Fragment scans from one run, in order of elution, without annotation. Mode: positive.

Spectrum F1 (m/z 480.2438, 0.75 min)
m/z (Th), rel_int
89.0586, 87.6
116.0676, 3.6
133.0860, 85.7
136.0416, 19.4
154.0504, 5.7
177.1103, 32.1
221.1393, 4.6
260.1073, 3.5
283.1786, 7.7
284.0941, 4.4
287.1137, 3.5
312.0002, 3.6
317.1146, 3.3
327.1325, 3.9
327.1998, 100.0
328.2034, 11.2
333.0872, 5.9
419.0540, 3.8

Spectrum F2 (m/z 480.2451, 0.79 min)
m/z (Th), rel_int
80.0515, 5.7
89.0594, 54.0
132.1033, 6.3
133.0857, 98.7
134.0897, 8.1
136.0381, 11.0
154.0481, 5.1
155.0565, 5.5
158.0950, 7.2
177.1121, 55.3
178.0481, 8.9
178.1122, 5.5
239.1482, 8.2
273.1678, 4.8
283.1771, 13.9
327.2023, 100.0
345.1700, 4.9
393.3165, 4.7

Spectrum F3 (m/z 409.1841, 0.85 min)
m/z (Th), rel_int
84.0802, 3.7
95.0851, 3.7
104.0547, 3.8
120.0794, 4.5
172.0366, 3.7
176.0749, 3.6
183.0648, 3.3
201.1333, 5.2
227.1089, 3.5
237.1581, 3.5
244.1397, 4.1
249.0665, 6.4
258.0576, 4.8
274.1950, 4.4
277.0859, 5.2
407.1884, 7.4
407.2233, 4.8
409.1828, 100.0

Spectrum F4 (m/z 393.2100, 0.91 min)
m/z (Th), rel_int
116.0702, 1.6
136.0404, 20.8
178.0501, 29.0
186.1211, 1.4
195.0814, 1.7
196.0600, 57.6
196.0979, 1.6
197.0632, 5.2
197.1295, 2.0
265.0467, 2.5
277.1491, 1.9
295.1327, 2.1
311.0627, 1.4
339.0131, 1.5
373.0883, 1.5
391.1190, 2.3
391.1587, 1.5
393.2106, 100.0

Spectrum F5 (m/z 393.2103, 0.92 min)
m/z (Th), rel_int
108.0449, 4.9
110.0578, 2.0
136.0387, 29.1
137.0449, 2.9
178.0494, 53.4
179.0557, 3.1
196.0609, 90.8
197.0649, 6.6
198.0650, 4.2
239.1480, 3.5
277.1544, 2.0
311.0517, 2.4
373.0901, 2.9
393.2112, 100.0

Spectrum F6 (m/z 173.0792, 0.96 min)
m/z (Th), rel_int
126.9677, 18.4
128.1036, 10.3
131.9757, 18.4
132.1013, 13.5
135.0096, 14.4
140.0887, 5.4
150.0113, 28.2
154.0915, 21.5
173.0770, 100.0

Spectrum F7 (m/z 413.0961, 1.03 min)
m/z (Th), rel_int
87.0431, 3.7
100.0715, 4.3
130.0612, 3.7
133.0858, 11.4
136.0407, 4.3
144.0804, 6.8
159.0672, 4.0
196.0547, 4.2
199.0666, 4.5
200.0336, 6.9
217.0641, 4.1
218.0439, 100.0
219.0449, 17.7
261.0233, 4.0
313.1413, 4.2
342.0989, 4.4
343.1438, 6.3
411.1895, 18.0

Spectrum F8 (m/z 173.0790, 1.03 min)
m/z (Th), rel_int
81.0689, 14.9
84.0821, 15.3
89.9383, 13.1
104.0046, 8.2
117.0691, 12.7
122.0173, 12.7
135.9467, 13.8
150.0131, 34.3
173.0771, 100.0

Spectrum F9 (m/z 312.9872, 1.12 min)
m/z (Th), rel_int
87.0445, 19.5
120.0461, 45.0
152.0453, 33.8
166.0293, 18.6
167.0721, 51.1
168.0777, 25.1
196.0595, 100.0
223.0537, 26.9
226.0376, 47.6
251.0832, 42.0
252.0955, 26.0
253.1069, 38.1
279.0417, 43.7
297.0524, 46.3
297.0870, 30.7
311.1388, 30.3
311.2378, 23.0
311.2901, 22.1

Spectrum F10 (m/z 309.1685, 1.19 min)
m/z (Th), rel_int
84.0783, 8.3
119.0763, 9.8
161.0539, 7.9
167.0689, 35.2
175.0400, 16.7
185.0870, 8.8
187.0873, 7.9
199.0459, 9.3
205.0839, 14.1
234.0004, 10.9
236.0700, 8.1
251.0953, 34.1
255.0081, 8.6
268.9875, 13.3
293.1642, 8.8
296.9650, 9.3
307.1828, 14.3
309.1664, 100.0

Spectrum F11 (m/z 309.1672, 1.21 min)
m/z (Th), rel_int
105.0414, 9.4
152.0325, 8.4
158.0801, 9.9
166.9988, 8.1
167.0732, 17.1
176.0768, 8.1
200.0641, 13.0
222.9928, 8.4
228.9938, 9.4
236.0760, 8.1
239.9935, 9.4
250.1005, 8.1
251.0917, 70.5
288.9399, 12.2
301.0618, 8.6
301.1150, 9.4
307.0586, 12.0
309.1697, 100.0

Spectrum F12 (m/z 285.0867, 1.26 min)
m/z (Th), rel_int
85.0965, 4.8
89.0585, 7.0
115.0763, 4.6
138.1133, 4.9
153.1294, 5.4
168.0636, 5.5
172.0638, 4.5
176.1171, 5.1
180.0698, 4.9
194.0375, 4.6
211.0853, 6.6
223.0886, 25.2
239.0831, 20.9
240.1375, 4.6
243.0997, 5.5
267.0759, 98.0
268.1473, 5.2
285.0844, 100.0

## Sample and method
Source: Homo sapiens
Acquired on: maXis
Study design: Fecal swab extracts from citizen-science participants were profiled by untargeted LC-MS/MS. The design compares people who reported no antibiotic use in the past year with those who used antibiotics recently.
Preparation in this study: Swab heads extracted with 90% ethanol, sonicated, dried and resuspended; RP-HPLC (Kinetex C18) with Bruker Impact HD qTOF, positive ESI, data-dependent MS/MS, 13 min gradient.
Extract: 90% ethanol
Material: feces (swab extract)
Method: RP C18 LC-MS/MS positive, maXis qTOF
Project: AMG 500 antibiotics 09222016
MassIVE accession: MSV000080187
